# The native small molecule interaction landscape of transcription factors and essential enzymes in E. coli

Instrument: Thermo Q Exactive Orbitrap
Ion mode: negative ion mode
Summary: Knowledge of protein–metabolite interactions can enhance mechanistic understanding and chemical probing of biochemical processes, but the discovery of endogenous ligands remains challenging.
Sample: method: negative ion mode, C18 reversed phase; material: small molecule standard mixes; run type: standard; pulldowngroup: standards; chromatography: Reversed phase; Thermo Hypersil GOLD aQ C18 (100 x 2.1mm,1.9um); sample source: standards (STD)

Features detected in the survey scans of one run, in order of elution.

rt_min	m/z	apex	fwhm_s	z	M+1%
3.82	393.171	2.9e6	4	1	24
3.82	359.166	8.5e5	4	1	23
3.82	213.149	7.7e5	7	1	13
3.82	454.187	6.0e5	5	1	20
3.82	461.129	5.8e5	4	-	-
3.82	475.144	4.3e5	4	1	27
3.82	345.150	4.0e5	4	-	-
3.82	391.192	3.8e5	4	-	-
3.82	325.144	2.9e5	5	-	-
3.82	505.172	2.8e5	4	1	46
3.82	307.134	2.8e5	4	-	-
3.82	669.344	2.3e5	4	-	-
3.82	459.167	2.2e5	4	-	-
3.82	355.158	1.7e5	38	-	-
3.82	445.151	1.6e5	6	-	-
3.82	589.125	1.4e5	4	-	-
3.82	331.170	1.3e5	4	-	-
3.82	292.110	1.2e5	4	-	-
3.82	341.176	1.2e5	5	-	-
3.84	394.876	2.6e5	155	-	-
3.85	714.322	1.4e5	6	1	48
3.87	322.123	5.4e7	5	1	16
3.87	452.080	2.0e6	5	1	18
3.87	242.175	1.4e6	5	1	14
3.87	150.640	3.8e5	5	-	-
3.87	536.033	3.8e5	5	-	-
3.87	566.060	2.8e5	5	-	-
3.87	312.081	2.2e5	6	-	-
3.87	492.060	2.2e5	5	-	-
3.87	396.090	1.8e5	5	-	-
3.87	390.110	1.3e5	5	-	-
3.87	225.149	1.3e5	7	-	-
3.89	170.027	2.0e6	5	1	8
3.89	424.085	1.4e6	5	1	20
3.89	436.103	1.3e6	5	1	28
3.89	305.081	7.5e5	6	1	20
3.89	410.106	6.5e5	5	1	19
3.89	408.107	5.2e5	5	1	29
3.89	520.054	3.7e5	5	1	34
3.89	582.038	2.6e5	5	-	-
3.89	406.074	2.0e5	5	-	-
3.89	508.037	1.6e5	5	-	-
3.89	309.174	1.5e5	8	-	-
3.89	323.168	1.3e5	11	-	-
3.90	213.055	3.5e5	6	-	-
3.90	279.163	1.4e5	10	-	-
3.92	352.133	1.3e6	4	1	18
3.92	338.118	2.2e5	4	-	-
3.92	790.202	2.0e5	4	-	-
3.92	320.107	1.4e5	4	-	-
3.93	311.168	4.5e6	12	1	19
3.93	299.186	1.9e5	9	-	-
3.95	207.081	1.5e5	4	-	-
4.00	397.086	1.9e5	5	-	-
4.00	227.165	1.9e5	11	-	-
4.00	659.157	1.5e5	4	-	-
4.00	378.898	1.4e5	133	-	-
4.00	334.945	1.4e5	102	-	-
4.00	396.873	1.4e5	93	-	-
4.00	294.911	1.3e5	163	-	-
4.01	248.924	1.5e6	194	1	4
4.01	234.980	9.0e5	5	-	-
4.01	208.960	7.8e5	258	-	-
4.01	348.924	4.6e5	121	-	-
4.01	248.960	3.2e5	112	-	-
4.01	210.958	2.5e5	189	-	-
4.03	442.092	2.1e5	7	1	29
4.03	380.896	1.5e5	113	-	-
4.04	328.112	3.5e7	6	1	18
4.04	164.004	1.1e6	6	1	8
4.04	179.027	1.1e6	6	1	9
4.04	223.028	8.9e5	6	-	-
4.04	239.059	3.7e5	5	-	-
4.04	162.995	3.5e5	6	-	-
4.04	364.089	2.4e5	6	-	-
4.04	178.019	1.8e5	6	-	-
4.04	224.027	1.2e5	4	-	-
4.08	207.138	6.3e5	5	-	-
4.08	215.164	5.5e5	5	-	-
4.08	350.921	1.4e5	96	-	-
4.08	211.133	1.3e5	10	-	-
4.09	965.423	3.9e6	5	1	48
4.09	803.368	6.3e5	5	1	48
4.11	325.184	5.0e6	12	1	20
4.11	293.175	2.9e6	6	1	18
4.11	221.154	1.2e6	6	1	16
4.11	236.105	1.1e6	6	1	14
4.11	220.146	2.7e5	5	-	-
4.11	239.128	2.6e5	5	-	-
4.11	423.133	2.2e5	6	-	-
4.11	402.006	2.1e5	5	-	-
4.11	430.878	2.0e5	108	-	-
4.11	195.138	1.8e5	4	-	-
4.11	377.127	1.7e5	5	-	-
4.11	361.150	1.4e5	6	-	-
4.11	192.114	1.4e5	6	-	-
4.12	311.974	9.2e5	5	-	-
4.14	283.191	2.4e5	8	-	-
4.14	253.050	1.6e5	9	-	-
4.16	594.259	1.7e5	15	1	30
